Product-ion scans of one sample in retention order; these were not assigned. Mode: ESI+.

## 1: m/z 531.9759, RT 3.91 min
# m/z,rel_int
120.083,100
121.087,12
129.105,29
141.105,14
169.101,18
186.128,14
199.113,13
217.139,29
219.155,57
220.157,7
227.109,34
240.140,10
245.135,12
246.188,7
247.150,23
326.179,14
374.181,7
516.805,11

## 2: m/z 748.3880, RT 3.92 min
# m/z,rel_int
104.055,11
175.111,7
183.153,64
185.096,18
188.075,8
203.107,14
205.101,15
211.149,62
212.152,8
314.125,9
316.140,15
318.189,27
342.194,11
415.244,100
416.247,28
431.206,9
546.288,14
748.388,8

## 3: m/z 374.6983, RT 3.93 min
# m/z,rel_int
104.055,15
118.067,11
130.068,14
130.089,21
132.083,12
141.069,9
144.082,9
146.063,68
157.098,7
159.096,26
170.062,6
175.110,15
183.154,12
185.096,28
188.075,100
189.077,9
203.109,19
316.135,8

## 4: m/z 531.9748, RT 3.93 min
# m/z,rel_int
70.066,11
120.083,100
129.105,25
141.104,12
169.100,18
186.127,17
199.112,14
217.139,22
219.154,55
227.107,38
240.140,17
245.134,14
246.189,9
247.150,21
326.179,16
333.200,8
462.245,12
516.805,13

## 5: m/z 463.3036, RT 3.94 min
# m/z,rel_int
86.098,19
120.083,99
121.086,9
132.104,3
191.122,100
192.125,11
199.185,2
219.118,38
220.122,5
233.170,12
245.192,21
246.195,3
261.166,4
332.206,3

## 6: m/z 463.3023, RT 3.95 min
# m/z,rel_int
86.098,21
120.083,100
121.086,8
132.104,3
191.122,74
192.125,10
219.117,30
220.120,5
233.170,9
245.192,14
246.194,3
332.205,2

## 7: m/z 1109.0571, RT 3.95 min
# m/z,rel_int
183.153,15
211.149,26
212.108,42
316.157,10
318.189,8
415.244,100
416.247,26
422.249,15
527.256,11
546.286,11
737.400,8
845.431,12
845.932,9
950.981,41
951.482,38
951.984,21
952.483,10
1109.058,75

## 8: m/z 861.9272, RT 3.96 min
# m/z,rel_int
86.097,9
136.078,20
157.101,14
166.089,6
185.096,28
203.089,12
233.155,6
253.123,17
299.146,40
300.149,9
327.142,58
328.144,9
350.179,100
351.182,24
421.218,10
426.211,17
497.283,10
660.348,8

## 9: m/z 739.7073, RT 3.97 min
# m/z,rel_int
167.085,8
183.154,9
185.095,14
188.074,29
205.102,14
209.097,7
212.107,13
217.138,21
226.159,21
233.101,20
245.133,16
261.095,9
263.145,100
264.148,16
415.242,8
610.834,15
611.337,10
714.398,16

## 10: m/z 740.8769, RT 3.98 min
# m/z,rel_int
166.089,9
167.085,7
185.095,12
209.096,6
217.137,22
226.159,21
233.100,22
245.133,13
261.095,11
263.144,100
264.147,16
326.177,8
389.227,8
610.833,10
611.334,9
633.351,8
714.396,14
715.399,6

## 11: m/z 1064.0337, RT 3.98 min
# m/z,rel_int
216.102,30
217.138,30
226.159,26
233.100,27
245.134,27
261.094,23
347.198,21
358.150,15
434.233,18
714.396,15
811.425,16
893.440,22
908.454,39
909.458,16
933.488,36
933.989,31
934.490,18
1064.034,100

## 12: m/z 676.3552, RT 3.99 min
# m/z,rel_int
70.065,8
104.054,9
120.082,19
129.105,8
136.078,10
166.090,11
169.136,8
181.100,9
209.096,13
217.136,19
226.159,29
229.105,9
245.131,14
263.143,100
264.146,22
326.176,8
376.178,14
389.224,10

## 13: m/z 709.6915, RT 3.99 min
# m/z,rel_int
120.083,25
129.104,19
132.104,38
167.084,35
173.131,18
185.095,67
216.101,25
217.138,100
219.138,76
226.158,49
233.100,94
245.134,65
261.096,29
326.177,17
346.182,24
389.226,18
475.226,19
633.353,18

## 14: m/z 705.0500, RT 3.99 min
# m/z,rel_int
70.067,25
120.082,92
132.105,41
167.085,35
185.094,50
217.137,100
219.147,84
226.161,45
227.106,48
233.100,88
245.134,71
247.149,54
261.095,33
326.176,35
345.186,21
346.187,22
436.241,38
633.352,22

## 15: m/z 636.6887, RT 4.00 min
# m/z,rel_int
86.097,10
102.056,9
110.073,15
155.095,11
226.122,17
228.138,8
244.096,16
266.130,28
322.193,13
323.152,23
331.181,11
355.167,16
395.703,17
396.205,9
408.243,27
435.280,10
436.239,100
437.241,23

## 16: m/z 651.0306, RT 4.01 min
# m/z,rel_int
120.082,100
121.085,9
129.104,12
141.104,16
169.100,22
186.127,8
199.111,17
217.137,35
219.153,98
220.156,16
227.106,40
244.097,7
245.133,18
247.148,49
248.152,8
316.171,7
318.187,8
326.177,20

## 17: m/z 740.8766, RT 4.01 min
# m/z,rel_int
166.089,9
167.084,8
185.095,15
209.095,6
217.137,24
226.159,25
233.100,25
245.132,14
261.095,10
263.144,100
264.147,18
326.177,7
389.226,9
588.314,6
610.831,8
611.333,7
633.351,8
714.395,13

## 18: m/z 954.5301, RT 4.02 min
# m/z,rel_int
110.072,12
155.095,9
249.103,7
266.129,28
267.133,3
299.177,4
305.141,4
323.153,13
408.242,12
409.244,3
436.238,34
437.241,7
736.411,3
736.910,2
790.397,2
945.513,4
946.024,3
954.529,100

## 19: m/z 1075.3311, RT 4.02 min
# m/z,rel_int
146.120,60
173.096,22
203.088,41
247.170,100
318.209,24
500.245,24
692.349,22
702.062,24
707.730,27
708.064,32
797.948,36
798.451,44
860.139,49
860.472,71
860.807,60
861.140,33
989.203,22
989.535,22

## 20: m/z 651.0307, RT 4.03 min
# m/z,rel_int
70.066,7
120.082,100
121.085,9
129.104,12
141.104,16
169.100,21
186.127,7
199.111,15
217.137,35
219.153,91
220.157,13
227.106,38
245.133,16
247.148,45
248.151,7
316.171,6
318.187,8
326.177,21

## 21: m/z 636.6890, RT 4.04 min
# m/z,rel_int
86.097,13
102.056,12
110.073,19
155.094,15
226.123,21
228.138,11
244.097,18
266.129,35
322.194,12
323.152,24
331.183,11
355.167,18
395.703,15
408.243,32
435.277,13
436.239,100
437.243,27
536.246,14

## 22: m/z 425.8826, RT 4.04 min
# m/z,rel_int
84.082,12
103.054,8
120.082,100
121.086,22
129.105,6
204.136,11
284.136,6
317.148,6
326.150,25
335.160,15
335.660,9
340.146,8
358.166,9
358.670,6
399.686,36
400.187,21
400.686,7
413.683,12

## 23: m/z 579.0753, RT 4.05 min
# m/z,rel_int
120.082,100
121.085,8
129.104,19
141.104,7
169.100,10
186.125,8
199.112,18
217.137,31
219.154,9
227.106,32
234.148,13
245.133,13
267.154,40
268.158,8
295.149,32
296.154,8
326.177,13
394.218,10

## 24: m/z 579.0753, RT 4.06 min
# m/z,rel_int
70.066,7
120.082,100
121.085,8
129.104,18
141.105,6
186.126,7
199.111,17
217.136,24
219.152,9
227.107,34
234.149,8
245.133,10
267.153,38
268.158,9
295.150,24
326.176,11
394.217,9
404.738,8

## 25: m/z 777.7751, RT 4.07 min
# m/z,rel_int
86.098,19
131.119,30
136.078,45
155.082,12
183.153,15
225.126,19
242.154,100
249.164,22
268.171,14
277.160,17
292.134,21
351.207,15
405.221,56
406.225,13
464.764,19
530.349,19
645.381,13
761.442,16

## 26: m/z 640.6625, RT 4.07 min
# m/z,rel_int
86.097,23
102.054,24
120.080,14
155.085,23
215.142,33
284.129,100
326.177,36
335.154,20
344.185,17
355.168,21
369.220,22
397.216,47
398.216,17
420.238,35
448.236,36
496.285,16
528.284,22
629.336,22

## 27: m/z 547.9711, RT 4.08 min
# m/z,rel_int
70.066,6
120.082,100
121.085,9
129.104,19
169.099,8
186.127,11
199.111,11
217.137,23
219.153,9
227.106,22
245.132,11
267.154,35
268.157,7
295.149,22
326.177,9
394.219,7
461.280,8
467.264,8

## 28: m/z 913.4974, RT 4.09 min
# m/z,rel_int
219.137,45
229.122,25
284.129,100
330.171,21
348.183,29
369.219,25
397.216,59
447.254,19
496.286,29
625.329,39
633.831,25
634.333,21
690.372,25
690.874,19
843.461,100
844.464,48
884.463,33
913.497,46

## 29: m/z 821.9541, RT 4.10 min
# m/z,rel_int
120.082,42
147.079,22
217.137,11
227.106,15
244.133,100
245.134,19
267.154,50
295.150,94
296.151,13
394.221,33
395.224,12
465.260,12
467.261,11
482.233,13
581.298,10
589.327,15
624.847,11
821.952,30

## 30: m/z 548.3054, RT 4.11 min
# m/z,rel_int
70.066,7
120.082,100
121.086,9
129.104,18
141.104,7
169.099,7
186.127,11
199.111,12
217.137,20
219.153,9
227.106,21
245.132,11
267.153,31
268.157,7
295.149,17
326.176,9
461.280,8
467.265,7

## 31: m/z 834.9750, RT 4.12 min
# m/z,rel_int
120.083,19
136.077,66
169.136,30
181.100,44
185.170,14
197.132,24
229.158,56
244.133,44
258.113,18
275.107,21
292.134,100
293.139,20
310.219,17
421.178,50
422.180,15
624.887,23
625.385,15
834.974,58

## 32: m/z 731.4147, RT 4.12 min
# m/z,rel_int
86.097,7
101.072,5
110.072,9
116.072,14
183.152,9
187.147,100
188.150,12
211.147,10
215.144,37
216.147,7
217.087,7
229.157,6
316.193,7
326.216,9
365.201,6
431.219,11
494.248,6
607.332,8

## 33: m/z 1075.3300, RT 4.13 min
# m/z,rel_int
146.120,78
173.094,32
199.110,39
203.090,47
233.154,63
247.170,100
316.174,30
369.186,36
707.726,39
708.065,43
797.948,44
798.451,41
860.137,70
860.469,95
860.807,67
861.138,40
989.203,34
989.536,31

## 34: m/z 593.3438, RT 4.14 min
# m/z,rel_int
343.171,80
344.178,100
345.182,21
346.186,2
466.242,3
467.247,3
468.257,21
469.263,17
470.266,5
591.328,9
593.343,35

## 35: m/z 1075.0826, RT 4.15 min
# m/z,rel_int
173.095,26
203.088,41
233.153,86
304.192,26
701.727,26
702.059,28
707.729,36
708.064,42
708.397,29
769.437,27
797.947,41
798.450,47
860.139,73
860.471,100
860.807,73
861.141,48
989.201,35
989.536,31

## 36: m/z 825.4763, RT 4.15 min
# m/z,rel_int
120.080,7
147.078,14
199.184,5
227.106,8
244.133,100
245.132,9
258.147,6
267.153,11
295.147,25
300.162,8
392.202,12
394.219,9
410.214,6
411.197,9
454.240,6
482.233,14
581.306,11
640.378,8

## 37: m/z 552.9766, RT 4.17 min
# m/z,rel_int
120.082,100
121.086,9
129.103,15
141.104,8
169.099,9
186.127,11
199.110,10
217.137,26
219.152,10
227.106,25
245.132,10
267.152,31
268.157,8
272.165,8
295.149,21
326.177,9
474.271,10
475.293,9

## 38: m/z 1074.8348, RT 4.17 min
# m/z,rel_int
173.094,29
203.088,36
233.153,85
304.192,30
698.369,30
702.059,26
707.729,33
708.065,37
708.398,26
769.438,27
797.950,38
798.450,48
860.137,77
860.473,100
860.806,73
861.140,46
989.201,30
989.534,29

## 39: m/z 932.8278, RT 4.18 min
# m/z,rel_int
120.081,18
159.114,18
187.110,23
231.175,21
295.144,28
313.155,19
323.181,36
392.200,69
395.235,29
410.212,56
491.266,44
526.278,19
543.325,24
640.377,100
641.379,32
673.350,19
742.383,26
742.884,22

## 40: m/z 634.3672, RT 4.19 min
# m/z,rel_int
86.098,10
136.077,100
137.081,8
175.121,10
193.101,7
199.183,4
221.094,5
249.164,46
250.168,7
258.114,4
271.183,3
277.158,14
334.182,16
335.185,4
371.199,6
401.295,4
469.253,4
529.354,7

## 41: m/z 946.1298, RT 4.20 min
# m/z,rel_int
70.066,8
159.094,11
183.152,48
188.074,51
205.101,38
211.148,36
212.106,26
217.085,27
288.123,21
318.187,18
415.241,100
416.243,23
534.229,30
647.315,13
821.346,13
916.419,10
934.432,27
935.433,14

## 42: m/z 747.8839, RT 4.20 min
# m/z,rel_int
70.066,5
167.084,6
180.105,22
185.095,12
217.137,18
226.159,22
233.099,20
245.132,11
261.094,10
277.159,100
278.162,17
326.176,5
389.224,8
617.839,6
618.340,5
633.350,6
714.392,13
715.400,6

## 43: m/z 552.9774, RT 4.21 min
# m/z,rel_int
120.082,100
121.086,12
129.104,16
131.120,11
136.079,14
169.100,9
199.111,11
217.137,28
219.152,11
227.104,23
242.154,12
245.132,13
267.152,34
268.159,12
295.148,27
394.218,10
474.271,9
475.293,10

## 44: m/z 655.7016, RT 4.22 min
# m/z,rel_int
70.066,14
120.082,100
121.086,11
129.104,17
141.104,14
169.099,23
186.129,9
199.111,21
217.137,37
219.152,76
220.155,14
227.106,49
244.097,9
245.132,21
247.147,42
248.152,9
326.176,23
374.177,9

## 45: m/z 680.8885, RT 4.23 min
# m/z,rel_int
70.066,4
110.072,7
171.079,7
183.153,5
189.089,6
211.147,4
217.085,15
223.159,4
229.158,100
230.161,16
251.154,6
316.155,4
365.197,4
461.297,4
559.245,3
593.307,3
607.330,3
672.334,5

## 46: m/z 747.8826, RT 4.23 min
# m/z,rel_int
70.066,8
120.082,7
129.104,7
136.077,7
180.104,28
185.094,13
197.132,7
217.137,29
226.159,25
233.099,19
245.131,11
261.095,11
277.159,100
278.160,17
326.178,10
389.225,8
633.346,8
714.397,12

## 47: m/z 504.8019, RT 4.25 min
# m/z,rel_int
86.098,14
101.072,11
132.103,9
136.077,100
137.080,12
183.152,52
211.147,26
228.173,9
247.113,6
249.165,31
250.167,7
264.138,12
277.160,13
292.135,10
339.208,63
340.211,13
502.273,16
503.279,8

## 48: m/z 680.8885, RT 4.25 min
# m/z,rel_int
70.065,7
86.097,5
110.073,12
183.148,6
189.089,11
217.087,14
217.139,7
229.159,100
230.159,14
251.155,13
316.154,5
343.165,5
344.161,4
364.238,5
376.203,5
461.295,5
494.243,8
672.330,5

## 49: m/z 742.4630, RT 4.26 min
# m/z,rel_int
127.087,20
155.084,50
183.152,62
211.147,74
231.173,30
245.132,19
284.144,24
302.155,30
324.234,45
399.210,44
441.316,100
442.317,35
484.300,26
485.303,17
512.295,33
597.386,18
625.381,38
742.462,60

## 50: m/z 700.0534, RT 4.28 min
# m/z,rel_int
120.082,100
121.085,10
129.104,7
141.104,8
169.099,12
199.111,12
217.137,31
219.153,9
227.106,28
245.133,14
267.154,78
268.158,18
295.149,56
296.153,11
326.177,16
394.219,14
694.886,16
695.389,15

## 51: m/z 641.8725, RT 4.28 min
# m/z,rel_int
101.072,22
130.067,35
159.094,100
185.095,13
187.090,15
204.115,15
231.174,22
242.154,14
256.133,15
297.161,33
298.124,23
315.150,21
384.195,68
385.197,15
469.286,16
497.280,50
498.283,15
610.367,30

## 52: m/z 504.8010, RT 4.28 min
# m/z,rel_int
72.082,8
86.097,12
101.071,13
132.103,10
136.077,100
137.082,10
183.151,49
211.147,32
228.174,8
242.155,11
247.111,8
249.162,33
264.139,14
292.136,8
339.207,66
340.207,9
374.212,8
502.275,18

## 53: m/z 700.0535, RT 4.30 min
# m/z,rel_int
120.082,100
121.086,9
129.103,7
169.099,10
199.111,10
217.137,29
219.152,10
227.106,25
245.132,14
247.148,7
267.154,70
268.158,17
295.149,52
296.152,12
326.176,15
394.219,13
694.885,15
695.388,13

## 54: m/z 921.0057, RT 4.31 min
# m/z,rel_int
146.119,54
233.154,73
284.129,100
285.133,25
362.198,31
369.220,23
397.215,62
496.284,36
625.328,45
633.831,23
634.330,23
690.372,29
690.875,23
804.432,26
857.477,91
858.478,46
884.464,26
921.005,35

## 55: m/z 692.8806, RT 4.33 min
# m/z,rel_int
120.082,84
204.137,9
217.137,18
227.106,28
245.132,16
267.154,100
268.157,21
295.149,95
296.152,21
326.177,28
351.209,18
394.219,27
450.279,9
460.755,9
471.232,9
473.247,9
676.378,38
677.382,16

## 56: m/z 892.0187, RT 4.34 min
# m/z,rel_int
136.077,68
169.135,24
181.099,40
183.152,14
197.131,21
211.147,19
258.114,14
264.139,13
275.107,16
292.134,100
293.138,14
342.245,41
421.179,67
422.183,15
681.431,34
681.929,22
730.386,16
892.017,69

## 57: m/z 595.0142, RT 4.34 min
# m/z,rel_int
70.068,10
86.098,11
120.081,10
132.106,9
136.077,100
137.082,10
169.134,32
181.099,47
183.152,20
197.132,19
209.092,9
230.114,12
258.111,9
264.139,9
275.103,13
292.132,49
293.138,13
421.178,23

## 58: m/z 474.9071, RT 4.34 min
# m/z,rel_int
84.082,10
103.055,11
120.082,100
121.087,11
129.106,9
204.136,9
267.154,7
300.140,10
326.149,9
335.162,10
360.174,15
360.682,6
399.685,26
408.696,10
413.686,11
416.187,10
422.694,13
473.219,41

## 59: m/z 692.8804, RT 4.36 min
# m/z,rel_int
120.082,91
121.086,11
204.138,10
217.137,20
227.106,34
245.132,18
247.147,10
267.154,100
268.158,21
295.149,92
296.151,21
326.176,30
351.208,17
394.219,26
450.279,9
471.233,10
676.378,35
677.383,13

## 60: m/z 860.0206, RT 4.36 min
# m/z,rel_int
169.136,68
197.131,55
230.117,70
231.174,41
240.102,30
258.113,91
338.139,27
409.215,29
437.208,35
441.313,44
567.323,32
615.879,39
616.382,28
730.966,62
731.467,47
850.514,51
851.016,35
860.020,100

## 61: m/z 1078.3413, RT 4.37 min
# m/z,rel_int
86.098,24
146.119,56
171.115,25
173.094,24
203.088,43
247.169,100
316.175,25
318.208,24
369.183,29
698.369,30
702.059,24
707.730,25
797.950,31
798.450,46
860.140,50
860.471,83
860.805,56
861.138,30

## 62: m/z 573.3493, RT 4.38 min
# m/z,rel_int
86.098,9
120.085,9
159.120,8
169.136,16
183.152,9
197.134,9
212.107,11
230.120,12
231.176,8
258.112,10
337.258,11
355.271,100
356.276,25
373.279,26
399.685,32
413.685,8
570.328,9
570.661,8

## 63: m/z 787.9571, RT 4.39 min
# m/z,rel_int
70.066,4
110.072,4
183.152,3
187.147,66
188.151,7
215.142,28
216.146,3
217.086,3
229.159,100
230.161,14
251.155,5
316.192,5
431.221,7
439.300,5
494.244,4
530.292,3
607.329,4
787.956,6

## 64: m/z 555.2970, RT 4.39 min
# m/z,rel_int
120.082,100
121.084,10
136.076,23
169.099,15
199.111,15
217.136,13
219.153,23
223.111,16
227.105,33
245.132,21
247.148,14
249.163,6
277.160,6
316.171,6
326.177,17
334.180,11
415.246,8
471.228,9

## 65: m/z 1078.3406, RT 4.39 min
# m/z,rel_int
86.097,21
146.119,60
199.111,26
203.088,36
247.169,100
268.134,20
316.173,20
369.184,28
512.279,22
698.363,20
707.725,25
708.068,21
797.947,31
798.451,43
860.138,40
860.473,62
860.806,43
861.141,33

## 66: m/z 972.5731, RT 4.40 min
# m/z,rel_int
200.143,82
228.138,35
342.187,23
455.275,27
537.316,31
583.333,32
638.360,22
828.478,100
828.980,66
829.483,48
896.527,53
896.859,78
897.197,55
897.530,27
933.559,31
960.025,31
960.524,20
972.581,19

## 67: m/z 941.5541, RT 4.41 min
# m/z,rel_int
136.077,43
181.100,28
211.147,14
231.174,14
292.134,80
421.179,63
422.182,14
441.316,26
615.883,14
617.303,13
730.390,20
730.966,22
731.468,17
825.968,18
826.470,17
882.511,15
883.013,14
941.554,100

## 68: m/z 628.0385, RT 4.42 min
# m/z,rel_int
70.066,9
86.098,31
118.087,10
136.077,100
137.081,12
169.136,29
181.100,55
183.152,14
197.131,21
231.174,35
258.113,15
264.137,9
275.107,19
292.134,77
293.136,10
421.179,36
422.183,10
617.304,10

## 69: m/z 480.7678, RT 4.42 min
# m/z,rel_int
70.066,10
86.097,6
119.050,9
120.083,6
136.077,100
137.080,15
147.045,11
155.085,6
169.136,13
181.100,28
202.090,6
209.094,7
227.107,8
275.105,6
292.136,21
421.179,10
457.738,14
458.240,14

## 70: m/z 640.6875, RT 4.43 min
# m/z,rel_int
70.066,4
86.098,6
119.052,8
136.077,100
137.081,11
147.046,10
169.137,11
181.099,34
202.089,4
258.084,6
258.112,8
275.108,11
292.134,17
293.135,4
421.184,5
525.941,5
526.272,4
554.256,10

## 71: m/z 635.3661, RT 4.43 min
# m/z,rel_int
86.097,6
136.077,100
137.081,11
147.045,6
155.085,4
169.137,12
181.099,32
197.130,9
202.087,4
211.147,6
231.174,7
240.100,4
258.080,5
264.139,8
275.107,10
292.134,22
421.178,6
587.351,5

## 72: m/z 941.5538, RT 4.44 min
# m/z,rel_int
136.077,57
169.136,19
181.100,37
197.131,17
211.147,17
231.174,18
275.107,16
292.134,100
293.137,15
421.179,74
422.182,17
441.315,29
615.880,15
730.391,22
730.967,19
731.466,17
825.969,17
941.553,81

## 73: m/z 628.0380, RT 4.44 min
# m/z,rel_int
70.066,12
86.098,23
118.088,12
136.077,100
137.081,18
169.135,28
181.100,54
183.151,25
197.131,16
211.148,14
231.173,25
258.113,10
275.107,19
292.134,59
293.139,13
310.216,8
421.179,21
617.302,8

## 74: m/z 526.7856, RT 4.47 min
# m/z,rel_int
70.066,13
120.082,100
121.085,10
141.105,10
166.089,29
169.100,18
199.111,21
217.136,44
219.153,37
220.156,9
227.106,43
245.132,33
247.148,26
316.172,11
318.185,9
326.175,11
415.241,7
471.231,10

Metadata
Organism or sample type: Mus musculus
MS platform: impact
Study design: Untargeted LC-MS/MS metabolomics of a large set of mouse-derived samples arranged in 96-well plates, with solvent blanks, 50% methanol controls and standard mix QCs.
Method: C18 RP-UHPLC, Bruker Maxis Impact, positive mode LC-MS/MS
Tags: GNPS, Metabolomics, mus musculus
